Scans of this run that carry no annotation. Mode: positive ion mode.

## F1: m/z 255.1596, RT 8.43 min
top [> 60 %]: 195.1384. mid [5–25 %]: 109.1014; 139.0756; 149.1328; 151.1484; 167.1434; 255.1602. low [≤ 5 %]: 95.0857; 107.0862; 111.0809; 123.1169; 125.0963; 135.0808; 137.0963; 151.1121; 175.1484; 191.1435; 193.1594; 237.1487.

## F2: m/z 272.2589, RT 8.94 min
top [> 60 %]: 254.2484. high [25–60 %]: 272.2598. mid [5–25 %]: 86.0603; 100.0759.

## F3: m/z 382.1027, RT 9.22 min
top [> 60 %]: 333.0493. high [25–60 %]: 275.0073. mid [5–25 %]: 244.9969; 260.9920; 291.0017; 293.0177; 303.0382; 305.0178. low [≤ 5 %]: 323.0285.

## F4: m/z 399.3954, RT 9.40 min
top [> 60 %]: 381.3847. high [25–60 %]: 100.1122; 399.3953. mid [5–25 %]: 117.1389; 364.3571.

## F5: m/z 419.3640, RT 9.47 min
top [> 60 %]: 105.0701; 384.3267. high [25–60 %]: 117.0701; 131.0857. mid [5–25 %]: 95.0855; 143.0853; 145.1014; 355.3009; 367.3010; 401.3534; 419.3644. low [≤ 5 %]: 81.0701; 91.0545; 109.1014; 120.0811; 122.0967; 157.1014; 159.1172; 173.1330; 187.1485; 201.1643.

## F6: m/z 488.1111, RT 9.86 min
top [> 60 %]: 139.0423; 411.0268; 425.0424. high [25–60 %]: 109.0317; 275.0070; 316.9632; 346.9740; 364.9851; 379.0003; 393.0161; 439.0579. mid [5–25 %]: 244.9966; 286.9521; 293.0174; 305.0175; 332.9580; 332.9954; 334.9738; 348.9893; 351.0056; 363.0054; 381.0161; 397.0103. low [≤ 5 %]: 95.0160; 125.0266; 260.9922; 350.9724; 367.0009.

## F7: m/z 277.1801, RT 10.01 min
top [> 60 %]: 147.0443; 165.0550. high [25–60 %]: 221.1177. mid [5–25 %]: 203.1069; 259.1696. low [≤ 5 %]: 89.0599; 277.1808.

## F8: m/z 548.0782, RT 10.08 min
top [> 60 %]: 424.9516; 470.9938; 485.0097. high [25–60 %]: 346.9747; 364.9853; 499.0235. mid [5–25 %]: 394.9420; 410.9374; 422.9734; 438.9673; 440.9834; 442.9612; 452.9827; 456.9780; 503.0214; 517.0365. low [≤ 5 %]: 236.9387; 332.9593; 403.4765; 406.9361.

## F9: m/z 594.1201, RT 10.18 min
top [> 60 %]: 424.9518. high [25–60 %]: 346.9745; 364.9849; 470.9941; 485.0092; 499.0249. mid [5–25 %]: 139.0422; 215.0404; 245.0507; 316.9633; 332.9568; 350.9699; 379.0012; 393.0174; 394.9412; 408.9557; 410.9349; 411.0251; 412.9499; 422.9725; 428.9445; 438.9671; 440.9825; 442.9628; 452.9832; 456.9773; 503.0174; 517.0339.

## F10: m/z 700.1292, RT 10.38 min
top [> 60 %]: 512.9501. mid [5–25 %]: 424.9524; 470.9035; 470.9929; 482.9392; 484.9180; 530.9606; 544.9749; 558.9926. low [≤ 5 %]: 139.0423; 438.9661; 454.9097; 456.9763; 502.9304; 516.9413; 562.9878; 577.0048.

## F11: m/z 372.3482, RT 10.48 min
top [> 60 %]: 83.0858; 97.1014. high [25–60 %]: 81.0702; 95.0857; 109.1013; 111.1170; 135.1171; 319.3002; 354.3385. mid [5–25 %]: 85.1014; 90.9768; 91.0579; 93.0701; 107.0855; 119.0855; 121.1013; 123.1169; 125.1326; 133.1013; 147.1167; 149.1333; 207.1747; 283.2630; 286.0103; 301.2889; 337.3094; 355.3212; 356.0720.

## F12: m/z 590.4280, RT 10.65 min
top [> 60 %]: 89.0600; 133.0863. high [25–60 %]: 121.0651; 177.1124; 247.2066; 291.2326. mid [5–25 %]: 85.1015; 87.0442; 118.0867; 147.0810; 165.0912; 255.2315; 447.2610; 573.4051. low [≤ 5 %]: 93.0701; 93.8779; 131.0705; 135.0807; 149.0966; 163.1121; 191.1077; 209.1184; 225.2745; 255.8435; 335.2583; 348.3124; 447.3488.

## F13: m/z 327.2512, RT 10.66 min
top [> 60 %]: 327.2513. mid [5–25 %]: 90.9768; 95.0162. low [≤ 5 %]: 77.0056; 80.9483; 98.9845; 276.9812; 310.3082.

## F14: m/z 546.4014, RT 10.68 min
top [> 60 %]: 89.0599; 133.0863. high [25–60 %]: 121.0650; 165.0913; 291.2324. mid [5–25 %]: 80.9482; 85.1015; 87.0443; 147.0809; 149.0963; 177.1124; 209.1176; 216.9234; 247.2055; 403.2342; 529.3739. low [≤ 5 %]: 90.9770; 107.0710; 135.0796; 163.1125; 335.2585; 376.1016; 528.4828; 546.4047.

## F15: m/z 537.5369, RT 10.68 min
top [> 60 %]: 282.2795. high [25–60 %]: 281.2956. mid [5–25 %]: 299.3058; 537.5370.

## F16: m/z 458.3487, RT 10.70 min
top [> 60 %]: 89.0600; 121.0651; 133.0862; 315.1808. high [25–60 %]: 165.0915. mid [5–25 %]: 85.1015; 91.0543; 93.0702; 147.0811; 177.1127; 209.1182; 227.1294; 247.2063; 291.2323; 441.3217. low [≤ 5 %]: 87.0444; 135.0807; 163.1122; 271.1547; 447.3481.

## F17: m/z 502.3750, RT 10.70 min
top [> 60 %]: 89.0599; 133.0863. high [25–60 %]: 121.0651; 165.0912; 247.2059; 291.2314; 359.2072; 485.3473. mid [5–25 %]: 85.1015; 87.0442; 147.0810; 177.1129; 209.1178. low [≤ 5 %]: 90.9773; 93.0701; 97.1018; 149.0965; 335.2573.

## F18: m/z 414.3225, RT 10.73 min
top [> 60 %]: 121.0652; 271.1545. high [25–60 %]: 89.0600; 165.0913. mid [5–25 %]: 85.1015; 133.0865; 147.0810; 177.1121; 209.1180; 291.2328; 396.4225; 397.2952. low [≤ 5 %]: 80.9481; 82.9453; 90.9765; 93.0702; 183.1019; 366.4093; 414.3179.

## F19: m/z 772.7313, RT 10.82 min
top [> 60 %]: 210.1859. mid [5–25 %]: 227.2125; 474.4322; 491.4586.

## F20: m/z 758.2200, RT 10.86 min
top [> 60 %]: 299.0618. high [25–60 %]: 91.0576; 167.0559; 239.0958; 359.0299. mid [5–25 %]: 149.0455; 221.0851; 225.0437; 281.0516; 283.0311; 285.0107; 344.9774; 355.0711; 415.0395; 429.0908; 503.1069. low [≤ 5 %]: 173.9147; 223.0638; 227.0215; 299.0961; 341.0177; 342.9996; 447.3455; 454.6513; 575.3316; 576.2854.

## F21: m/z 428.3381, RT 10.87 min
top [> 60 %]: 319.3003; 336.3268. high [25–60 %]: 81.0702; 83.0858; 95.0857; 97.1014; 109.1015; 123.1170; 301.2887. mid [5–25 %]: 93.0701; 107.0855; 111.0807; 111.1169; 114.0914; 119.0858; 121.1012; 125.1330; 133.1017; 135.1172; 137.1329; 139.1121; 147.1173; 149.1326; 161.1328; 175.1489; 189.1645; 354.3380; 355.3230.

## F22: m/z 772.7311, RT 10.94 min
top [> 60 %]: 210.1857. mid [5–25 %]: 227.2123; 474.4315; 491.4579. low [≤ 5 %]: 171.1380.

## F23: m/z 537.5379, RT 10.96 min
top [> 60 %]: 282.2794. high [25–60 %]: 281.2954. mid [5–25 %]: 299.3058; 537.5365.

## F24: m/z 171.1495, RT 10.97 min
top [> 60 %]: 89.0712; 171.1496. mid [5–25 %]: 83.0858. low [≤ 5 %]: 147.9692.

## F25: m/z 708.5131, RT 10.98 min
top [> 60 %]: 495.2670. high [25–60 %]: 439.2039; 551.3295; 607.3924; 663.4551. mid [5–25 %]: 91.0575; 327.0781; 359.0316; 361.0279; 383.1412; 417.0350. low [≤ 5 %]: 93.0543; 167.0550; 223.0638; 224.0643; 225.0429; 225.0623; 285.0113; 286.0095; 287.0067; 299.0616; 344.9773; 346.9740; 355.0705; 357.0656; 360.0319; 360.1526; 415.0358.

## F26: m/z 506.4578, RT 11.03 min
top [> 60 %]: 210.1856; 242.2119. mid [5–25 %]: 182.1543; 214.1807; 474.4283. low [≤ 5 %]: 81.0701; 95.0857.

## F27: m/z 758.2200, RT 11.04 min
top [> 60 %]: 299.0619. high [25–60 %]: 91.0576; 167.0558; 239.0954; 359.0295. mid [5–25 %]: 149.0453; 221.0850; 225.0435; 281.0505; 283.0312; 285.0097; 344.9772; 355.0710; 415.0373; 429.0893; 503.1075. low [≤ 5 %]: 114.0733; 227.0222; 342.9991.

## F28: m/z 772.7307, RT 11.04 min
top [> 60 %]: 210.1858. mid [5–25 %]: 227.2124; 474.4311; 491.4580.

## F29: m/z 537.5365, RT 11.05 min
top [> 60 %]: 282.2794. high [25–60 %]: 281.2956. mid [5–25 %]: 299.3059; 537.5365.

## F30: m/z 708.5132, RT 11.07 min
top [> 60 %]: 495.2668. high [25–60 %]: 383.1411; 439.2045; 551.3300; 607.3928; 663.4550. mid [5–25 %]: 327.0769.

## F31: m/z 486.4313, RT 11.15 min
top [> 60 %]: 187.1486; 222.1859. high [25–60 %]: 110.0967; 145.1017; 161.1328. mid [5–25 %]: 81.0703; 85.0650; 93.0701; 95.0859; 98.0966; 105.0704; 107.0860; 119.0859; 131.0859; 133.1012; 147.1172; 159.1172; 204.1756; 205.1595; 282.2769; 486.4287. low [≤ 5 %]: 79.0546; 91.0542; 97.1016; 109.1021; 111.0804; 135.1166; 204.8908.

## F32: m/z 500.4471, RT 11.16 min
top [> 60 %]: 187.1486. high [25–60 %]: 131.0859; 145.1017; 204.1755. mid [5–25 %]: 81.0703; 91.0543; 93.0700; 95.0857; 105.0702; 107.0856; 110.0968; 119.0860; 159.1172; 161.1331; 219.1750; 236.2016; 500.4458. low [≤ 5 %]: 79.0550; 109.1012; 121.1019; 125.0965; 133.1012; 151.1121; 468.4173.

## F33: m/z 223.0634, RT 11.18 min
top [> 60 %]: 223.0648. mid [5–25 %]: 78.7027; 119.0739; 153.6574.

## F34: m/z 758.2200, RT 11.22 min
top [> 60 %]: 299.0620. high [25–60 %]: 91.0576; 167.0558; 359.0298. mid [5–25 %]: 149.0452; 221.0845; 225.0435; 239.0957; 281.0512; 285.0098; 344.9771; 355.0707; 415.0379; 429.0907; 503.1093. low [≤ 5 %]: 114.0735; 227.0225; 268.9788; 283.0308; 295.1040; 324.9869; 341.0197; 342.9986.

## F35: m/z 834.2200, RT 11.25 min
top [> 60 %]: 91.0576; 285.0100; 299.0620; 355.0710. high [25–60 %]: 167.0559; 225.0435; 359.0298. mid [5–25 %]: 114.0735; 149.0452; 223.0642; 227.0223; 239.0953; 268.9787; 281.0507; 283.0302; 287.0089; 300.0631; 301.0590; 303.0206; 341.0197; 342.9970; 344.9760; 356.0711; 357.0696; 371.1032; 373.0806; 429.0901; 445.1256.

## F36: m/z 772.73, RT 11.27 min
top [> 60 %]: 210.1857. mid [5–25 %]: 227.2123; 474.4324; 491.4582.

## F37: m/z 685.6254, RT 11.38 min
top [> 60 %]: 105.0701; 386.3425. high [25–60 %]: 384.3275; 401.3538; 403.3698; 667.6143. mid [5–25 %]: 117.0701; 122.0965; 131.0856; 145.1015; 355.2992. low [≤ 5 %]: 299.0604.

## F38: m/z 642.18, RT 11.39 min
top [> 60 %]: 181.0714. high [25–60 %]: 163.0608; 237.0798; 371.0657; 418.9967; 593.1194. mid [5–25 %]: 91.0576; 149.0454; 167.0559; 239.0956; 285.0104; 297.0471; 299.0615; 344.9768; 355.0712; 400.9839; 489.0565. low [≤ 5 %]: 107.0526; 255.2319; 282.9966; 307.2627; 415.0390; 445.0833; 447.3437.

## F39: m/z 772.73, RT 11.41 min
top [> 60 %]: 210.1857. mid [5–25 %]: 227.2123; 474.4318; 491.4578. low [≤ 5 %]: 95.0855.

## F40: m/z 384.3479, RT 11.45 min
top [> 60 %]: 338.3420. high [25–60 %]: 83.0859; 97.1015; 321.3157. mid [5–25 %]: 81.0701; 85.1014; 93.0700; 95.0857; 97.0650; 100.0760; 107.0858; 109.1015; 111.0805; 111.1170; 114.0915; 121.1015; 123.1167; 128.1072; 135.1171; 142.1233; 149.1329; 163.1486; 303.3047. low [≤ 5 %]: 86.0602; 125.1329; 137.1327; 139.1119; 205.1959.

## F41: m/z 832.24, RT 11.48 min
top [> 60 %]: 299.0617; 355.0706. high [25–60 %]: 91.0575; 167.0558; 239.0956; 285.0099; 359.0298. mid [5–25 %]: 149.0453; 221.0847; 225.0437; 281.0516; 283.0309; 344.9778; 373.0809; 415.0355; 418.9962; 429.0902. low [≤ 5 %]: 114.0737; 227.0230; 268.9792; 295.1052; 447.3493.

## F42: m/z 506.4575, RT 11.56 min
top [> 60 %]: 186.1493. high [25–60 %]: 154.1230; 506.4591. mid [5–25 %]: 109.1014. low [≤ 5 %]: 95.0856; 137.0963; 457.4054; 474.4309.

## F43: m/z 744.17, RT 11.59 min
top [> 60 %]: 91.0576; 167.0557; 239.0957; 299.0620; 418.9959. high [25–60 %]: 149.0454; 489.0567. mid [5–25 %]: 114.0733; 210.1855; 221.0846; 225.0440; 281.0523; 285.0096; 344.9777; 355.0713; 400.9853; 415.0394; 460.9514; 478.9601; 534.9694. low [≤ 5 %]: 223.0647; 227.0241; 268.9806; 283.0297; 359.0299; 549.0222; 552.9778; 626.4780.

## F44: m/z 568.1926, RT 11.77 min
top [> 60 %]: 237.0797; 299.0618; 355.0706. high [25–60 %]: 91.0575; 223.0642; 285.0099. mid [5–25 %]: 149.0451; 167.0558; 225.0434; 239.0953; 268.9791; 281.0509; 283.0309; 297.0835; 344.9776; 359.0289; 371.1021; 373.0812; 415.0377. low [≤ 5 %]: 114.0735; 181.0716; 227.0226; 266.9992; 303.0209; 429.0879; 447.3471; 503.1036.

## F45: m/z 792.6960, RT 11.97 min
top [> 60 %]: 792.6989. mid [5–25 %]: 511.4237; 513.4380. low [≤ 5 %]: 95.8779; 296.8244; 391.3381; 404.2581; 769.6612.

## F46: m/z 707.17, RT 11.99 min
top [> 60 %]: 707.1715. mid [5–25 %]: 91.0576; 302.0612; 357.0724; 358.0705. low [≤ 5 %]: 155.8170; 159.9893; 197.8406; 225.0410; 225.0621; 286.0108; 287.0088; 288.0099; 300.0648; 301.0603; 355.0748; 356.0739; 359.0681; 361.0271; 362.0282; 363.0251; 364.0258; 432.0860; 595.3214.

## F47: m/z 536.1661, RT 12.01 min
top [> 60 %]: 299.0617. high [25–60 %]: 167.0557. mid [5–25 %]: 91.0575; 149.0451; 225.0434; 239.0952; 281.0509; 283.0305; 344.9771; 359.0291; 415.0373. low [≤ 5 %]: 221.0846; 223.0641; 503.1081.

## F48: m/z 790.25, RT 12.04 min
top [> 60 %]: 237.0799; 285.0097; 299.0620; 355.0713; 359.0296. high [25–60 %]: 91.0576; 167.0560; 429.0904. mid [5–25 %]: 149.0452; 223.0647; 225.0434; 227.2010; 268.9789; 281.0512; 344.9749; 371.1028; 373.0808. low [≤ 5 %]: 114.0735; 181.0704; 226.9785; 239.0947; 283.0299; 297.0818; 324.9874; 342.9993; 415.0399; 655.1146; 706.9709.

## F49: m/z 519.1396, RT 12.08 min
top [> 60 %]: 299.0618. high [25–60 %]: 167.0558. mid [5–25 %]: 91.0575; 149.0452; 225.0429; 239.0953; 281.0510; 283.0307; 344.9768; 359.0296; 415.0369. low [≤ 5 %]: 223.0650; 267.0007.

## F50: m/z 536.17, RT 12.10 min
top [> 60 %]: 299.0618. high [25–60 %]: 167.0558. mid [5–25 %]: 91.0575; 149.0452; 225.0435; 239.0954; 281.0511; 283.0305; 344.9774; 359.0293; 415.0375. low [≤ 5 %]: 221.0849; 223.0641; 503.1085.

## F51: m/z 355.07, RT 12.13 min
top [> 60 %]: 91.0576; 285.0099; 355.0706. mid [5–25 %]: 82.9452; 90.9770; 114.0734; 158.9644; 268.9787; 303.0201. low [≤ 5 %]: 103.0758.

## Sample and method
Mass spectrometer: Q Exactive
Sample: run type: blank
Data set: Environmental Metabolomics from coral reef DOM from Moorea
